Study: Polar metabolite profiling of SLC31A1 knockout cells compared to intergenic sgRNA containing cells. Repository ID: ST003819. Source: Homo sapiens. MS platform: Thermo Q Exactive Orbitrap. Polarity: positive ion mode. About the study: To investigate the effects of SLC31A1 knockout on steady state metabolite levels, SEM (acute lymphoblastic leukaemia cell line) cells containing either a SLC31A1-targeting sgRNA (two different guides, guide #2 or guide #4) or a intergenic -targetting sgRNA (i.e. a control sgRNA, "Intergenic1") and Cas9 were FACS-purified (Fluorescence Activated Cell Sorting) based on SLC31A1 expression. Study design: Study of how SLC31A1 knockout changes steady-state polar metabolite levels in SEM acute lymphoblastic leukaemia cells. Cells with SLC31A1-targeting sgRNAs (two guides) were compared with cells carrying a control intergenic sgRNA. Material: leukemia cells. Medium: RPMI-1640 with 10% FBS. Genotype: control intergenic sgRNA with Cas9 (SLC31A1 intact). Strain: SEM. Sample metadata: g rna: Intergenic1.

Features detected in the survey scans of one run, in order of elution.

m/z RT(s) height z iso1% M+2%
193.134 710 3.3e5 - - -
226.035 710 2.4e5 - - -
472.108 710 2.2e5 - - -
313.066 712 1.5e6 1 13 -
240.071 712 8.1e5 - - -
223.045 712 6.1e5 - - -
212.085 712 4.5e5 - - -
404.081 712 2.8e5 - - -
354.102 713 7.4e5 - - -
340.087 713 7.3e5 - - -
312.128 713 3.4e5 - - -
295.056 713 3.4e5 - - -
187.024 713 3.0e5 - - -
165.051 713 3.0e5 - - -
205.034 713 2.5e5 - - -
465.033 713 2.2e5 - - -
123.040 714 2.1e6 1 15 16
443.051 714 6.1e5 - - -
158.045 714 6.1e5 - - -
99.044 714 2.8e5 - - -
434.092 714 2.6e5 - - -
452.103 714 2.1e5 - - -
195.025 715 1.4e6 - - -
164.067 715 1.3e6 - - -
208.045 715 9.5e5 - - -
268.066 715 4.3e5 - - -
238.055 715 4.2e5 - - -
236.051 715 3.9e5 - - -
82.014 715 3.0e5 - - -
190.035 716 1.2e6 - - -
225.072 716 8.2e5 - - -
310.087 716 6.8e5 2 22 -
221.029 716 3.0e5 - - -
318.045 716 3.0e5 - - -
303.071 716 2.8e5 - - -
314.050 717 3.7e5 - - -
619.165 718 9.7e5 1 23 -
307.077 718 7.4e5 - - -
212.087 718 4.8e5 - - -
613.158 718 2.4e5 - - -
375.055 720 2.4e5 - - -
189.039 721 2.5e5 - - -
147.029 722 8.9e5 - - -
129.018 722 3.7e5 - - -
484.975 723 2.2e6 1 11 -
502.002 723 9.9e5 - - -
198.040 723 7.4e5 - - -
207.050 723 4.2e5 - - -
161.044 723 4.1e5 - - -
547.972 723 3.4e5 - - -
313.175 723 2.9e5 - - -
89.023 723 2.6e5 - - -
85.028 723 2.4e5 - - -
216.050 724 1.9e6 1 9 -
375.102 724 4.8e5 - - -
230.990 724 4.6e5 - - -
506.942 724 4.0e5 - - -
229.032 724 3.6e5 - - -
506.959 724 2.3e5 - - -
290.050 725 9.6e5 - - -
330.082 725 9.1e5 1 18 -
212.106 727 3.8e5 - - -
263.087 727 3.6e5 - - -
394.097 728 5.0e5 - - -
241.118 728 4.3e5 - - -
261.072 728 4.2e5 - - -
444.031 728 3.4e5 - - -
245.077 728 2.8e5 - - -
321.092 729 2.5e5 - - -
197.092 730 9.6e5 1 11 -
329.048 730 2.3e5 - - -
294.082 731 1.7e6 1 11 -
324.092 731 1.6e6 1 12 -
322.076 731 1.4e6 1 11 -
201.039 731 2.5e5 - - -
264.071 732 2.2e6 1 10 -
320.061 732 3.1e5 - - -
243.011 732 2.5e5 - - -
271.045 734 3.2e5 - - -
160.076 735 4.3e5 - - -
171.029 736 4.7e5 - - -
223.045 738 3.1e5 - - -
240.071 739 1.7e6 1 7 -
205.034 739 1.3e6 1 9 -
189.160 739 9.4e5 1 9 -
206.066 739 5.1e5 - - -
241.045 739 2.8e5 - - -
505.959 741 2.8e5 1 31 -
483.991 742 1.4e6 1 11 -
261.001 742 4.2e5 - - -
269.062 742 3.5e5 - - -
368.082 744 3.1e5 - - -
369.249 744 2.4e5 - - -
350.071 746 3.8e5 - - -
112.050 746 2.4e5 - - -
331.077 747 4.0e5 - - -
301.066 750 6.3e5 - - -
377.069 750 3.3e5 - - -
273.021 750 3.1e5 - - -
247.045 753 3.9e5 - - -
422.092 753 2.2e5 - - -
332.061 754 3.8e5 - - -
347.059 754 2.2e5 - - -
208.045 757 7.6e5 - - -
375.102 757 2.7e5 - - -
229.118 758 2.2e6 1 10 -
306.093 758 8.7e5 1 13 -
343.027 758 6.9e5 1 14 -
338.071 758 5.0e5 - - -
328.075 758 4.8e5 - - -
263.087 758 4.0e5 - - -
259.129 759 1.4e6 1 13 -
244.045 759 5.4e5 - - -
116.071 764 5.0e5 - - -
133.097 765 4.6e5 - - -
988.526 766 2.8e5 - - -
341.048 767 5.0e5 - - -
424.102 767 2.6e5 - - -
376.048 767 2.2e5 - - -
309.045 768 4.2e5 - - -
331.027 770 3.8e5 - - -
988.821 770 2.3e5 - - -
988.469 771 2.5e5 - - -
345.042 771 2.3e5 - - -
988.586 772 3.3e5 - - -
988.762 772 2.8e5 - - -
292.066 773 5.3e5 - - -
373.037 777 4.7e5 - - -
988.644 777 2.5e5 - - -
227.103 778 1.4e6 - - -
161.129 778 9.4e5 1 9 -
144.102 778 6.1e5 - - -
136.062 778 5.1e5 - - -
368.082 778 4.1e5 - - -
284.060 778 2.4e5 - - -
563.977 781 2.3e5 - - -
523.998 782 1.6e6 1 12 -
339.055 782 3.9e5 - - -
361.037 784 3.4e5 - - -
256.045 784 3.1e5 - - -
545.964 784 2.8e5 1 31 -
213.001 785 6.0e5 - - -
219.098 787 5.4e5 - - -
257.113 787 5.1e5 - - -
278.087 788 8.4e5 1 15 -
247.166 788 4.4e5 1 16 -
168.138 788 2.6e5 - - -
289.139 790 1.2e6 1 12 -
333.043 790 3.1e5 - - -
165.088 793 2.5e5 - - -
250.038 794 3.8e5 - - -
340.066 800 2.4e5 - - -
287.123 804 2.2e5 - - -
301.016 806 5.0e5 1 11 -
279.034 807 3.9e5 - - -
373.160 811 2.6e5 - - -
216.632 814 2.8e5 - - -
212.019 814 2.3e5 - - -
246.181 815 1.6e6 - - -
331.027 815 3.9e5 1 13 -
203.103 818 2.3e5 - - -
176.092 821 1.0e6 1 9 -
155.107 824 4.1e5 - - -
194.102 824 2.2e5 - - -
147.113 826 1.3e6 1 6 3
130.086 826 1.1e6 1 8 -
90.095 827 3.9e5 - - -
154.124 827 2.8e5 - - -
555.146 828 1.7e6 1 21 -
194.045 828 6.4e5 1 11 -
286.055 828 6.1e5 1 16 -
250.051 828 5.9e5 - - -
441.134 828 3.1e5 1 17 -
367.134 828 2.1e5 - - -
136.100 828 2.1e5 - - -
304.066 830 2.1e6 1 12 -
665.127 830 1.5e6 1 27 9
189.087 830 7.4e5 - - -
492.182 830 5.6e5 1 24 -
425.140 831 8.3e5 1 16 -
276.071 831 8.1e5 1 12 -
212.056 831 5.5e5 1 12 -
258.061 831 4.8e5 - - -
366.040 831 2.5e5 - - -
275.123 833 5.2e5 - - -
83.060 834 1.1e6 - - -
102.055 844 1.6e6 - - -
243.097 844 3.8e5 - - -
276.195 848 1.5e6 - - -
241.154 848 3.1e5 - - -
175.110 851 7.2e5 - - -
130.097 852 1.2e6 - - -
317.061 852 3.4e5 - - -
185.118 854 2.8e5 - - -
305.134 855 5.0e5 1 20 -
714.640 855 2.2e5 - - -
109.101 855 2.1e5 - - -
386.206 857 4.7e5 - - -
183.076 857 3.3e5 1 18 -
116.071 858 6.2e5 - - -
